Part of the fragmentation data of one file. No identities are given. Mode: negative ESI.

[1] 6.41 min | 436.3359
74.0235 : 100
78.9577 : 49
140.0105 : 6
152.9945 : 63
196.0381 : 7
239.2380 : 5
392.3489 : 6
436.3388 : 62

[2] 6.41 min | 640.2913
116.9270 : 100
117.9268 : 6

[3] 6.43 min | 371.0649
78.9577 : 20
89.0419 : 20
149.0090 : 38
223.0260 : 100
224.0269 : 9

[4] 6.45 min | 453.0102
78.9577 : 51
96.9681 : 11
152.9946 : 4
224.0697 : 8
227.2025 : 100
228.2058 : 17
255.2334 : 6

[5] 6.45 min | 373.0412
74.9893 : 20
89.0420 : 32
91.0209 : 100
149.0089 : 44
223.0293 : 70
224.0266 : 55
225.0055 : 47
225.0273 : 55
357.0121 : 75
358.9900 : 33

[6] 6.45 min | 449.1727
78.9577 : 30
140.0107 : 8
152.9945 : 5
196.0383 : 8
253.2175 : 100
253.2520 : 4
281.2465 : 6

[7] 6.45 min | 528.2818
59.0127 : 7
61.9871 : 5
78.9578 : 25
152.9945 : 6
227.1992 : 11
228.2061 : 13
253.2174 : 100
254.2195 : 11
303.2325 : 5
331.2598 : 6

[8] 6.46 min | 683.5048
78.9577 : 22
101.0233 : 23
152.9945 : 12
160.1408 : 62
224.0698 : 9
241.0116 : 7
283.2623 : 100
284.2679 : 13
508.3354 : 5

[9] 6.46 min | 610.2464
78.9577 : 10
116.9270 : 100
117.9269 : 7
152.9945 : 8
311.2961 : 4

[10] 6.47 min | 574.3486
78.9578 : 19
87.0441 : 8
152.9946 : 28
160.1408 : 100
161.1442 : 5

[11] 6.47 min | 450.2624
78.9577 : 17
140.0108 : 8
196.0383 : 10
253.2175 : 100
254.2198 : 9

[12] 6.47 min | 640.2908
116.9270 : 100
117.9268 : 6

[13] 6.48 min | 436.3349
74.0235 : 36
78.9577 : 74
96.9681 : 5
140.0106 : 6
152.9944 : 100
153.9989 : 6
196.0380 : 7
239.2377 : 5
255.2316 : 4
436.3392 : 23

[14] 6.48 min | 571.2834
78.9577 : 45
96.9682 : 7
143.0453 : 5
152.9945 : 100
157.1230 : 30
241.0115 : 20
255.2320 : 45
256.2371 : 5
315.0512 : 7
571.2799 : 7

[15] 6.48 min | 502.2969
59.0128 : 8
78.9579 : 30
152.9946 : 8
168.0425 : 6
224.0700 : 15
227.1991 : 24
242.0802 : 4
277.2142 : 100
278.2179 : 11
305.2490 : 16

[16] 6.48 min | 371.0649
78.9578 : 11
89.0420 : 20
149.0091 : 39
223.0261 : 100
224.0270 : 9
339.0042 : 5

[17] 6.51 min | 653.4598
78.9579 : 27
116.9273 : 7
143.0460 : 4
152.9951 : 12
160.1411 : 79
224.0703 : 9
253.2177 : 100
254.2200 : 12
283.2630 : 7
478.2886 : 6

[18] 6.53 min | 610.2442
116.9270 : 100
117.9269 : 6

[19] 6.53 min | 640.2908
116.9270 : 100
117.9269 : 6

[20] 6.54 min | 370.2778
78.9577 : 19
89.0419 : 17
149.0090 : 38
223.0260 : 100
339.0040 : 4

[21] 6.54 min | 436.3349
74.0235 : 17
78.9577 : 66
96.9681 : 5
152.9944 : 100
153.9988 : 6
255.2314 : 4
436.3393 : 11

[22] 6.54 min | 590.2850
78.9576 : 55
96.9589 : 17
96.9681 : 100
116.9269 : 5
152.9943 : 9
171.1023 : 7
283.2619 : 17
365.3378 : 5

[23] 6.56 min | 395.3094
78.9578 : 1
376.2912 : 1
377.2970 : 1
395.3108 : 100

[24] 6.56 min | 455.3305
78.9578 : 5
395.3109 : 100
396.3169 : 26

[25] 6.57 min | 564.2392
78.9577 : 100
99.9249 : 8
115.9198 : 8
141.9588 : 12
143.0710 : 8
152.9946 : 24
178.8838 : 8
179.8923 : 17
196.8926 : 24
339.3256 : 9

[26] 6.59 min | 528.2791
59.0129 : 5
78.9580 : 29
152.9949 : 6
224.0701 : 10
242.0795 : 6
253.2173 : 100
254.2197 : 11
303.2317 : 43
304.2372 : 5
331.2650 : 6

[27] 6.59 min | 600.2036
78.9577 : 61
96.9681 : 13
116.9272 : 4
152.9946 : 100
241.0115 : 49
283.2623 : 97
284.2679 : 22
315.0451 : 16

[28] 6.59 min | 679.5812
78.9579 : 11
152.9948 : 6
283.2625 : 65
284.2680 : 6
395.3114 : 100
396.3173 : 22

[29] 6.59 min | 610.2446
78.9577 : 5
116.9270 : 100
117.9269 : 7
152.9944 : 5

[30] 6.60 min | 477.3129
78.9579 : 15
224.0701 : 9
253.2174 : 100
279.2319 : 9
280.2364 : 20
281.2472 : 9
395.3110 : 28
396.3169 : 6
477.3140 : 6

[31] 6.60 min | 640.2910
78.9577 : 6
96.9681 : 4
116.9270 : 100
117.9268 : 6
396.3165 : 8

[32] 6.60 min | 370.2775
78.9578 : 28
89.0420 : 19
149.0091 : 39
223.0259 : 100
339.0030 : 4

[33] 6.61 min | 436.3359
74.0235 : 100
75.0300 : 6
78.9577 : 7
152.9946 : 12
392.3495 : 6
436.3387 : 73

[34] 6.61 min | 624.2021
78.9577 : 100
99.9247 : 13
116.9271 : 18
141.9587 : 13
152.9945 : 99
178.8837 : 17
179.8923 : 27
180.8997 : 12
196.8926 : 41
307.2622 : 11

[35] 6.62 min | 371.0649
78.9578 : 18
89.0420 : 19
111.0806 : 5
149.0091 : 38
223.0262 : 100
224.0272 : 9

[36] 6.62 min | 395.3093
377.2956 : 1
395.3109 : 100

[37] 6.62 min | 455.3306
395.3109 : 100
396.3169 : 22

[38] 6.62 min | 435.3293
74.0235 : 100
78.9576 : 4
152.9944 : 6
392.3488 : 6

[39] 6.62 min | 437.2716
74.0235 : 100
75.0301 : 12
392.3499 : 4

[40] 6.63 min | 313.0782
74.9893 : 18
91.0208 : 100
93.0000 : 9
97.0645 : 9

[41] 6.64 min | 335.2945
59.0127 : 4
78.9577 : 11
79.9384 : 2
79.9560 : 4
80.9640 : 10
96.9590 : 27
98.9550 : 2
273.2198 : 2
301.0219 : 2
335.2975 : 100

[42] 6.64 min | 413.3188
78.9577 : 100
395.3103 : 23

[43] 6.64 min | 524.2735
59.0127 : 8
78.9577 : 57
140.0103 : 11
152.9944 : 100
196.0378 : 20
214.0487 : 6
283.2382 : 9
327.2306 : 10
437.2680 : 5

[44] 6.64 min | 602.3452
59.0128 : 35
78.9579 : 29
152.9947 : 11
168.0427 : 6
224.0700 : 18
242.0796 : 6
259.2402 : 10
303.2318 : 100
304.2376 : 13

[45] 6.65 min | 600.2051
78.9577 : 62
96.9682 : 12
141.9586 : 4
152.9946 : 100
179.8900 : 4
196.8926 : 5
241.0115 : 45
283.2622 : 94
284.2679 : 22
315.0451 : 17

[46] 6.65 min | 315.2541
74.9893 : 19
76.9866 : 5
91.0208 : 100
92.0200 : 9
93.0000 : 7
93.0174 : 27
223.0291 : 10
283.1087 : 6
297.2450 : 10
315.2549 : 69

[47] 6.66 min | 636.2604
78.9577 : 5
116.9270 : 100
117.9269 : 6
152.9944 : 5

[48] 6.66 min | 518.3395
74.0235 : 100
78.9577 : 10
116.9269 : 6
152.9945 : 10
392.3493 : 6
436.3383 : 98
437.3386 : 25

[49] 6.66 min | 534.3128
72.9918 : 24
78.9577 : 40
96.9681 : 100
97.9305 : 39
98.9381 : 35
113.9252 : 51
114.9331 : 18
115.9197 : 15
154.9283 : 47
309.2783 : 16

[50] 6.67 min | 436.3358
74.0235 : 100
392.3489 : 6
436.3385 : 70

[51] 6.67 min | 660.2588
78.9577 : 10
116.9270 : 100
117.9269 : 5

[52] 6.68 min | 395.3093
78.9579 : 2
377.3035 : 1
395.3109 : 100

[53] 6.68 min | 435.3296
74.0235 : 100
392.3488 : 6
435.3321 : 4

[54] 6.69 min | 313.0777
74.9893 : 22
91.0209 : 100
93.0000 : 4

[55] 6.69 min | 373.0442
74.9894 : 19
83.0493 : 6
91.0209 : 100
93.0000 : 10
149.0089 : 8
223.0288 : 7
224.0296 : 5
225.0273 : 6
357.0120 : 14
358.9893 : 14

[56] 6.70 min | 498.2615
61.9871 : 100
78.9577 : 8
301.2172 : 5

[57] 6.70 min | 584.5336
59.0128 : 100
78.9578 : 84
152.9948 : 40
168.0428 : 8
241.0113 : 30
269.2488 : 44
284.2691 : 11
285.2699 : 10
315.0451 : 8
510.4940 : 9

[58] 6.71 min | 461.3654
59.0128 : 69
78.9578 : 9
152.9947 : 5
255.2325 : 100
256.2376 : 8
279.2325 : 5

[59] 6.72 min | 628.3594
59.0127 : 38
78.9577 : 37
152.9947 : 16
168.0428 : 9
224.0701 : 21
242.0800 : 8
285.2582 : 9
329.2488 : 100
330.2519 : 14

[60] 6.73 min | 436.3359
74.0235 : 100
392.3486 : 7
436.3380 : 80

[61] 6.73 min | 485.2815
53.9193 : 3
53.9227 : 1
59.0128 : 2
62.9631 : 2
78.9578 : 2
152.9951 : 1
280.1202 : 1
469.2541 : 3
470.2600 : 1
485.2817 : 100

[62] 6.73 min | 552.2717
59.0128 : 28
78.9578 : 55
140.0107 : 20
152.9946 : 28
196.0384 : 8
224.0700 : 12
253.2174 : 100
254.2197 : 9
283.2398 : 10
327.2319 : 10

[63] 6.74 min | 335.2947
59.0128 : 5
78.9578 : 9
79.9563 : 3
80.9642 : 7
96.9590 : 30
98.9550 : 2
187.0210 : 1
301.0163 : 2
317.2111 : 1
335.2955 : 100

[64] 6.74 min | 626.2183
59.0128 : 17
78.9578 : 100
99.9248 : 12
116.9271 : 40
117.9270 : 12
141.9588 : 11
152.9946 : 82
179.8899 : 17
196.8927 : 26
327.2315 : 12

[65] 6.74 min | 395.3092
78.9579 : 2
84.0075 : 1
376.2934 : 1
377.2967 : 1
395.3109 : 100

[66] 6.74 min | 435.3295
74.0235 : 100
78.9576 : 5
152.9944 : 6
392.3488 : 6
435.3322 : 4

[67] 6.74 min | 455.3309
78.9578 : 11
152.9947 : 6
227.2029 : 6
395.3109 : 100
396.3169 : 21

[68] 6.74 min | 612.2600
78.9578 : 5
116.9270 : 100
117.9268 : 6
152.9945 : 4

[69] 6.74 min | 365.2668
59.0128 : 22
78.9578 : 8
96.9591 : 7
283.2623 : 100
284.2679 : 8

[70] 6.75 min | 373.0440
74.9894 : 20
89.0420 : 4
91.0209 : 100
93.0000 : 10
149.0089 : 7
223.0290 : 5
225.0055 : 9
357.0114 : 19
358.9890 : 18

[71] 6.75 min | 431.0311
78.9578 : 29
89.0412 : 17
149.0091 : 23
226.9969 : 16
266.9633 : 8
282.9962 : 100
283.0576 : 10
283.9952 : 11
301.0050 : 8
398.9728 : 21

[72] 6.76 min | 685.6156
78.9578 : 16
116.9270 : 97
152.9944 : 10
255.2321 : 56
256.2362 : 6
283.2621 : 100
284.2685 : 12

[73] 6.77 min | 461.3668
59.0127 : 70
78.9577 : 32
140.0107 : 8
152.9946 : 9
196.0378 : 7
255.2319 : 100
256.2370 : 8
279.2316 : 9

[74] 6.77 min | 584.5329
59.0128 : 100
78.9578 : 55
152.9948 : 19
168.0428 : 16
224.0701 : 57
242.0790 : 6
269.2493 : 8
509.4937 : 12
510.4954 : 34
511.4991 : 11

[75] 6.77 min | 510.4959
78.9577 : 100
152.9946 : 54
168.0426 : 20
224.0699 : 67
242.0794 : 5
243.0854 : 7
281.2465 : 14
282.2517 : 40
283.2628 : 8
510.4977 : 9

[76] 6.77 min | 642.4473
116.9270 : 100
117.9269 : 9

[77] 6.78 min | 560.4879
78.9578 : 100
152.9947 : 78
168.0426 : 18
224.0699 : 57
242.0793 : 8
243.0853 : 8
283.2624 : 22
509.4922 : 7
510.4959 : 39
511.5001 : 16

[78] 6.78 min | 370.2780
59.0126 : 16
78.9577 : 42
83.0493 : 30
89.0419 : 18
149.0088 : 41
223.0290 : 100
243.1953 : 10
279.0907 : 20
326.3069 : 12
352.2876 : 11

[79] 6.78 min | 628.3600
59.0127 : 43
78.9576 : 47
152.9943 : 21
168.0421 : 8
209.1165 : 7
224.0696 : 25
242.0805 : 7
285.2584 : 11
329.2486 : 100
330.2508 : 14

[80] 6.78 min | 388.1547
151.0269 : 7
164.0349 : 100
228.0653 : 8
388.1534 : 28

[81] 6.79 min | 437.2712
74.0235 : 100
75.0301 : 10
392.3483 : 4

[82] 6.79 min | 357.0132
59.0127 : 12
78.9577 : 100
89.0420 : 15
96.9682 : 6
208.9767 : 6
266.9626 : 11
282.9958 : 11
297.2458 : 4
340.9815 : 14
357.0120 : 56

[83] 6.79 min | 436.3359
74.0235 : 100
392.3494 : 7
436.3384 : 83

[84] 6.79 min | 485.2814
53.9193 : 3
53.9227 : 1
54.0309 : 1
62.9632 : 2
78.9579 : 2
280.1197 : 1
421.3089 : 1
469.2539 : 2
470.2601 : 1
485.2817 : 100

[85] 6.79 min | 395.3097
78.9579 : 5
84.0076 : 2
96.9594 : 1
96.9682 : 1
377.2994 : 1
395.3109 : 100

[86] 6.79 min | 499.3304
59.0127 : 13
61.9871 : 84
78.9577 : 34
140.0108 : 17
152.9949 : 7
196.0381 : 26
205.1950 : 4
214.0485 : 8
259.2400 : 11
303.2316 : 100

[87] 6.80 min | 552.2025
59.0128 : 28
78.9578 : 91
115.9197 : 10
141.9588 : 16
152.9947 : 93
179.8901 : 13
196.8929 : 28
224.0702 : 9
253.2175 : 100
255.2326 : 31

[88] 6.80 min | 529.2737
59.0127 : 7
78.9577 : 64
96.9681 : 13
140.0105 : 10
224.0697 : 16
255.2319 : 100
303.2318 : 22
304.2373 : 13
305.2485 : 43
331.2600 : 7

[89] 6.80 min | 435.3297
74.0235 : 100
78.9577 : 8
152.9944 : 9
392.3491 : 6
435.3329 : 4

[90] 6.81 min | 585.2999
59.0128 : 100
78.9579 : 88
89.0230 : 8
152.9947 : 31
168.0424 : 15
224.0699 : 62
241.0117 : 14
269.2494 : 27
510.4958 : 30
511.4992 : 25

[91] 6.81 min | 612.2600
116.9270 : 100
117.9269 : 6

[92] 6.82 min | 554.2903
59.0127 : 16
78.9577 : 9
224.0699 : 9
255.2320 : 100
256.2374 : 9
480.3058 : 5

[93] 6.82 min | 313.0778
74.9893 : 19
91.0209 : 100
93.0000 : 7
223.0292 : 5

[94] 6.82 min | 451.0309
78.9577 : 100
140.0106 : 4
196.0381 : 6
223.0293 : 7
226.9967 : 41
228.9740 : 9
253.2174 : 6
255.2320 : 47

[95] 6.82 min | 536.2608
72.9918 : 38
99.9248 : 91
100.9327 : 60
115.9196 : 100
116.9270 : 38
128.9273 : 22
152.9944 : 31
156.9224 : 87
490.2539 : 22
536.2581 : 80

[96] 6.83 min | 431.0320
78.9578 : 22
89.0420 : 36
149.0091 : 48
226.9970 : 9
266.9639 : 14
282.9964 : 100
283.9955 : 10
301.0050 : 16
398.9650 : 43
399.9678 : 8

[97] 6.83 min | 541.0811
78.9577 : 100
96.9681 : 41
149.0087 : 4
152.9943 : 5
223.0287 : 14
226.9963 : 27
255.2313 : 17

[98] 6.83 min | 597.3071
78.9578 : 23
96.9681 : 5
152.9947 : 38
241.0117 : 21
281.2464 : 45
282.2516 : 6
315.0454 : 6
485.2817 : 100
486.2817 : 20
597.3043 : 6

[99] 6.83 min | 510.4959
78.9578 : 100
96.9682 : 4
152.9947 : 82
153.9993 : 4
168.0427 : 10
224.0701 : 34
281.2467 : 20
282.2519 : 49
283.2633 : 12
510.4994 : 5

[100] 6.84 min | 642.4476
78.9578 : 8
116.9270 : 100
117.9268 : 9

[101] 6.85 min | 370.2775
59.0127 : 4
78.9579 : 15
83.0486 : 6
89.0412 : 19
116.9271 : 5
149.0092 : 36
223.0260 : 100
339.0038 : 4

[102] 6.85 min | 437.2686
74.0235 : 100
75.0302 : 9
78.9577 : 5
152.9946 : 8
392.3501 : 5

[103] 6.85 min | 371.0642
78.9578 : 7
83.0494 : 6
89.0421 : 20
149.0091 : 37
223.0259 : 100
224.0267 : 8

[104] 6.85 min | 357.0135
59.0127 : 7
78.9577 : 100
89.0420 : 16
96.9681 : 6
131.0530 : 8
208.9771 : 13
266.9632 : 17
282.9960 : 17
340.9818 : 17
357.0120 : 84

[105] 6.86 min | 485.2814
53.9193 : 3
53.9227 : 1
62.9631 : 2
78.9580 : 2
280.1207 : 1
421.3079 : 1
469.2544 : 3
470.2582 : 1
485.2817 : 100

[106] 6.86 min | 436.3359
74.0235 : 100
392.3494 : 6
436.3385 : 77

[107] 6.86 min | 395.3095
78.9578 : 6
80.9640 : 1
84.0082 : 3
96.9590 : 1
96.9682 : 1
116.9274 : 1
376.2899 : 1
395.3109 : 100

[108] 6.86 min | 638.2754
78.9578 : 5
116.9270 : 100
117.9269 : 7

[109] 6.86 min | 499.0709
59.0127 : 7
61.9870 : 100
78.9576 : 25
80.9639 : 6
140.0107 : 10
152.9945 : 12
196.0379 : 11
223.0290 : 23
270.2518 : 8
303.2314 : 51

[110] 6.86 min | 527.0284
59.0127 : 7
78.9577 : 100
96.9682 : 20
140.0106 : 13
152.9945 : 15
196.0380 : 19
228.9736 : 8
329.2484 : 44
330.2510 : 13
331.2654 : 11

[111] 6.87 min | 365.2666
59.0128 : 21
96.9591 : 6
218.0961 : 7
283.2623 : 100
284.2681 : 9

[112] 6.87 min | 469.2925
78.9576 : 100
96.9589 : 5
96.9681 : 10
115.9194 : 12
152.9943 : 48
171.0064 : 5
377.2479 : 26
395.2512 : 7
469.2993 : 26

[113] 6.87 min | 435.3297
74.0236 : 100
78.9577 : 21
152.9945 : 17
392.3484 : 6
435.3337 : 4

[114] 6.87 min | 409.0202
78.9576 : 92
80.9640 : 6
91.0207 : 5
96.9588 : 8
96.9680 : 10
110.9835 : 46
152.9943 : 100
167.0106 : 7
297.1516 : 7
377.2478 : 6

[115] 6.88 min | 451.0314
78.9577 : 100
223.0292 : 7
226.9967 : 45
228.9740 : 11
255.2320 : 9

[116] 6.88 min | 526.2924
59.0127 : 7
61.9871 : 12
78.9577 : 100
96.9682 : 16
140.0108 : 11
152.9945 : 28
196.0381 : 19
285.2585 : 8
329.2488 : 56
330.2520 : 9

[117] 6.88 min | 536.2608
72.9918 : 32
78.9577 : 25
99.9248 : 82
100.9327 : 42
115.9196 : 100
116.9271 : 36
152.9946 : 27
155.9374 : 17
156.9224 : 68
536.2584 : 63

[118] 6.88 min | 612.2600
116.9270 : 100
117.9269 : 6

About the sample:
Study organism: Rattus norvegicus
Acquired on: Thermo Q Exactive HF-X Orbitrap
Method: negative ion mode, reversed phase HSS T3
Sample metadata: material: Rat H9C2 cell line; chromatography: Reversed phase; ACQUITY UPLC HSS T3 (100 x 2.1mm,1.8um)
Study: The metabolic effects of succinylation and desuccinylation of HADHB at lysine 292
